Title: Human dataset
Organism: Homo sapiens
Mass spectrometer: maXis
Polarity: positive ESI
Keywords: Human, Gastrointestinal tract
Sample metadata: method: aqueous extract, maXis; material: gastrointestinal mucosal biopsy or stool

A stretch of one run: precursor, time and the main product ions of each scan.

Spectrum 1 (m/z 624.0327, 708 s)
393.970 29
413.973 22
455.986 27
475.993 26
477.989 49
540.005 129
558.016 40
622.028 999
624.032 26

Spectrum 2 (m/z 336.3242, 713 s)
95.086 110
121.100 95
123.115 128
177.163 95
182.153 101
186.983 94
224.201 148
263.232 114
280.266 120
336.323 999

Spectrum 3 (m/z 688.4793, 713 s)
279.228 952
355.258 360
357.275 999
389.251 627
431.244 550
447.291 539
449.252 369
505.341 345
563.386 530
685.439 343

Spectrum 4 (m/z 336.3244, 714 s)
95.087 215
96.042 228
98.982 168
129.112 142
181.054 189
185.009 207
294.270 160
295.195 172
334.307 388
336.323 999

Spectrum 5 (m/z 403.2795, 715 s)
109.063 252
109.101 238
117.962 236
123.077 236
137.061 307
147.114 189
171.119 247
201.161 188
339.219 217
403.279 999

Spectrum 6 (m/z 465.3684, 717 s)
165.091 745
166.091 280
175.105 218
203.108 202
205.120 294
219.137 272
321.208 204
339.220 270
463.325 216
465.367 999

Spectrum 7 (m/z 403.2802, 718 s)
137.060 303
137.130 168
151.076 234
177.094 191
285.262 160
321.211 241
337.210 229
339.222 213
373.980 200
403.282 999

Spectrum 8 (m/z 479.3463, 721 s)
166.091 54
175.074 56
194.794 58
209.100 52
215.137 53
274.148 52
371.269 62
405.120 53
477.330 76
479.348 999

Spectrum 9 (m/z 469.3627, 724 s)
155.010 70
160.075 278
186.064 265
187.035 112
187.069 99
188.070 103
305.277 241
306.286 80
324.233 70
469.360 999

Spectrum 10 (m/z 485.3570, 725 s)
91.053 100
155.005 79
174.090 61
313.264 64
339.215 77
341.237 127
359.239 86
482.364 104
483.374 386
485.357 999

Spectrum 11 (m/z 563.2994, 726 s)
339.250 110
435.253 88
447.219 92
534.257 54
535.292 108
536.304 79
537.274 51
561.398 59
561.478 55
563.300 999

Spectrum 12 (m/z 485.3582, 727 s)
95.084 51
123.116 74
137.059 57
147.999 51
317.235 52
341.233 122
357.245 54
482.372 125
483.375 434
485.356 999

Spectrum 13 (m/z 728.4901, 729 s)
107.087 70
133.100 67
255.153 56
337.247 82
355.254 62
414.294 121
443.502 55
563.378 56
726.496 92
728.493 999

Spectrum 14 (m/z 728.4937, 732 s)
291.213 51
337.250 54
346.280 42
355.274 45
412.286 54
426.243 49
505.307 42
726.486 65
726.794 61
728.493 999

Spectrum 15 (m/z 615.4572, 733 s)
277.228 68
319.224 74
333.201 73
335.216 329
336.220 121
337.232 139
339.240 120
599.458 55
613.437 238
615.458 999

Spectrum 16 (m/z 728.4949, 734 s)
211.145 66
309.250 66
355.265 129
414.292 78
430.301 152
725.387 77
725.501 77
726.494 76
726.533 72
728.493 999

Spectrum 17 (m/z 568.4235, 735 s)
145.101 895
147.117 706
157.103 716
159.115 999
171.117 959
175.148 704
197.130 937
209.133 942
217.160 793
476.360 793

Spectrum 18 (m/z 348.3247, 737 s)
109.100 85
112.078 140
119.089 82
166.091 104
179.144 133
211.087 86
239.145 83
250.211 83
346.296 126
348.323 999

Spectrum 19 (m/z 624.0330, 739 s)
393.969 36
415.975 22
455.985 35
475.993 28
477.987 63
540.005 128
558.016 42
622.029 999
624.031 34

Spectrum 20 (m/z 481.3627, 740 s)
176.110 38
300.043 39
312.184 42
355.195 38
357.144 38
363.009 40
433.687 42
479.255 39
479.351 90
481.363 999

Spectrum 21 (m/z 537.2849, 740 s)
435.252 137
437.272 90
438.264 86
447.213 99
449.223 79
508.252 89
509.290 138
535.267 598
535.458 107
537.285 999

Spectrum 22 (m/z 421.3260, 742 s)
137.059 147
144.081 129
147.114 149
163.148 129
169.031 129
185.131 177
305.234 141
321.215 249
337.171 133
421.325 999

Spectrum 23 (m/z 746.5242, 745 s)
157.103 464
157.125 443
313.192 477
331.208 441
338.306 568
447.291 999
505.334 514
563.376 631
621.420 741
679.463 427

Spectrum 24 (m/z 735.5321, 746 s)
108.084 319
115.076 428
117.094 999
133.086 379
137.110 420
175.132 413
339.264 366
414.299 690
732.451 436
733.518 376

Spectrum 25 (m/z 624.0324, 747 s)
393.971 27
455.987 28
475.992 33
477.987 46
540.006 122
558.014 38
622.029 999
624.032 30

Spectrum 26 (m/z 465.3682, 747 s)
163.148 95
165.091 100
259.173 67
293.140 51
319.161 50
403.277 57
435.357 90
463.308 150
463.343 78
465.366 999

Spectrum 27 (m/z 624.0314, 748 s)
393.969 33
455.987 28
475.992 23
477.986 54
540.005 103
558.016 41
622.028 999
624.030 24

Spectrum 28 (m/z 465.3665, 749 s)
151.071 164
165.095 100
191.183 74
201.167 85
230.086 78
252.176 78
298.944 73
403.272 74
463.349 81
465.366 999

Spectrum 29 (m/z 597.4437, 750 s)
107.083 239
108.086 248
189.167 239
263.136 231
318.222 269
345.184 400
470.266 290
595.395 536
595.729 622
597.446 999

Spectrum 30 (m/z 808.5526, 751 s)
115.075 104
186.120 69
413.301 69
480.249 77
485.299 70
550.516 160
552.529 129
806.450 75
806.485 95
808.552 999

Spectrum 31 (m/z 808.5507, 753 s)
205.123 72
233.168 54
357.284 58
427.213 54
447.300 100
526.249 62
552.528 149
621.439 51
805.547 74
808.552 999

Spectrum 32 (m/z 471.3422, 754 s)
119.087 104
139.113 110
160.074 104
197.064 113
203.181 169
245.178 133
299.261 117
340.079 104
357.086 173
471.342 999

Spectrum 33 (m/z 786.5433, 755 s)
124.079 46
175.131 89
184.075 83
486.258 45
487.263 46
488.273 53
505.275 45
563.370 44
784.550 48
786.537 999

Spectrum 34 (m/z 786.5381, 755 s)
117.090 64
148.003 79
184.074 54
319.221 44
486.258 51
487.265 51
488.280 91
503.256 44
730.504 43
786.531 999

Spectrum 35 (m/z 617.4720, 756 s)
303.230 104
335.216 263
337.245 102
339.246 197
415.971 119
477.986 133
540.006 307
558.010 100
615.453 228
617.475 999

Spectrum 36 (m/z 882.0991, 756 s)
175.132 107
277.213 117
308.128 194
447.275 124
489.293 107
824.192 107
848.549 117
879.538 144
880.559 194
882.092 999

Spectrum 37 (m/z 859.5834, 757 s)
115.073 57
117.090 65
157.118 105
208.113 62
264.264 86
313.349 64
357.275 52
856.521 61
857.577 76
859.580 999

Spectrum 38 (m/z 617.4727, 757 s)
290.932 215
335.218 343
339.249 285
393.964 289
475.990 320
477.985 356
540.006 999
558.010 607
615.455 526
617.474 975

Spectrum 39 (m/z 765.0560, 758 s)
108.085 158
117.090 162
126.022 164
157.119 155
175.133 231
323.272 207
341.282 248
357.277 382
466.299 999
467.298 250

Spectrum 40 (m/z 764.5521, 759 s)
115.075 192
117.089 188
126.021 182
137.106 141
323.270 279
341.281 406
357.276 223
464.281 188
466.296 999
467.300 302

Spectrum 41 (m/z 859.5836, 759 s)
117.104 35
157.128 34
161.124 34
175.131 50
363.237 42
419.258 39
520.497 46
730.370 35
795.567 45
859.584 999

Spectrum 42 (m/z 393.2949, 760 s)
107.050 85
107.085 81
128.061 80
133.101 109
206.109 92
233.081 82
247.180 84
281.164 106
373.289 84
393.293 999

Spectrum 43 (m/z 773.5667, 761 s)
313.272 852
314.272 353
364.319 999
389.250 339
454.291 263
496.297 231
563.370 268
771.170 284
771.500 238
773.563 696

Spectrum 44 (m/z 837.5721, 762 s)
175.133 142
298.164 50
355.253 53
834.210 64
834.542 52
834.601 61
834.884 97
835.584 70
835.668 53
837.566 999

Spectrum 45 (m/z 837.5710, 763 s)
115.078 48
117.091 38
233.180 47
237.897 41
375.191 38
447.292 42
834.211 77
834.883 42
835.204 83
837.571 999

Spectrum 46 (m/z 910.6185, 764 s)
117.089 75
175.131 56
215.143 91
245.237 55
390.741 51
429.289 56
477.366 51
505.331 52
908.607 60
910.617 999

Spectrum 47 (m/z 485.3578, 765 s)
137.063 29
163.150 30
185.109 26
369.205 29
372.374 42
446.841 27
471.355 29
482.371 66
483.380 303
485.357 999

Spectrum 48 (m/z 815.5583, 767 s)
108.090 49
117.093 66
175.133 63
184.072 61
233.175 57
447.286 67
552.533 80
553.535 59
813.619 61
815.557 999

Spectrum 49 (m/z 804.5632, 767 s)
117.091 745
157.103 519
175.133 656
186.125 674
389.249 747
447.289 999
505.332 638
621.416 549
679.465 496
795.547 641

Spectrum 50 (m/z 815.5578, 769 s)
115.076 34
117.090 23
157.122 18
184.071 29
371.243 19
389.253 27
552.533 34
553.531 32
563.376 19
815.557 999

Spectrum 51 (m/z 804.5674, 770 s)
186.121 927
313.197 453
389.250 802
447.290 999
505.333 637
563.377 907
621.412 804
679.457 756
737.497 607
795.532 625

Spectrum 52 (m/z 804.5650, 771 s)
117.093 679
175.131 591
233.173 697
331.199 573
389.252 968
447.290 754
505.333 973
563.375 821
621.417 999
679.456 738

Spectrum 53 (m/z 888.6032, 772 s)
157.123 67
447.325 62
534.342 64
593.388 61
601.373 73
604.750 58
737.507 62
822.850 69
886.549 70
888.601 999

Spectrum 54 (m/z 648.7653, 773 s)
257.208 70
313.267 125
362.210 67
371.237 69
429.285 76
435.254 67
493.286 108
645.427 83
647.083 81
648.761 999

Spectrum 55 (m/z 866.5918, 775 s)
115.073 69
177.123 46
233.172 73
362.229 40
389.252 44
433.279 39
642.402 41
665.472 53
864.596 47
866.588 999

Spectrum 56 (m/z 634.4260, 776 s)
108.089 78
117.091 68
294.265 80
389.243 65
447.293 65
448.284 72
507.324 60
538.500 57
632.477 58
634.423 999

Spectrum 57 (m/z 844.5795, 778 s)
108.084 41
166.131 28
175.129 40
184.073 39
233.173 60
244.161 63
291.215 32
427.262 28
795.525 28
844.576 999

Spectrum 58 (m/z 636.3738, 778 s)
150.078 126
290.068 155
377.281 135
467.379 125
495.381 161
633.404 163
634.086 823
634.424 999
634.756 685
636.373 521

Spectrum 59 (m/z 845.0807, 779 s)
108.084 29
137.100 25
175.131 38
186.129 21
233.171 45
244.166 25
505.333 31
738.506 27
843.553 31
845.079 999

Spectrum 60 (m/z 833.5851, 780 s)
117.091 595
175.130 677
186.122 490
389.249 756
447.291 999
505.335 775
506.333 436
563.376 876
621.418 643
679.462 532
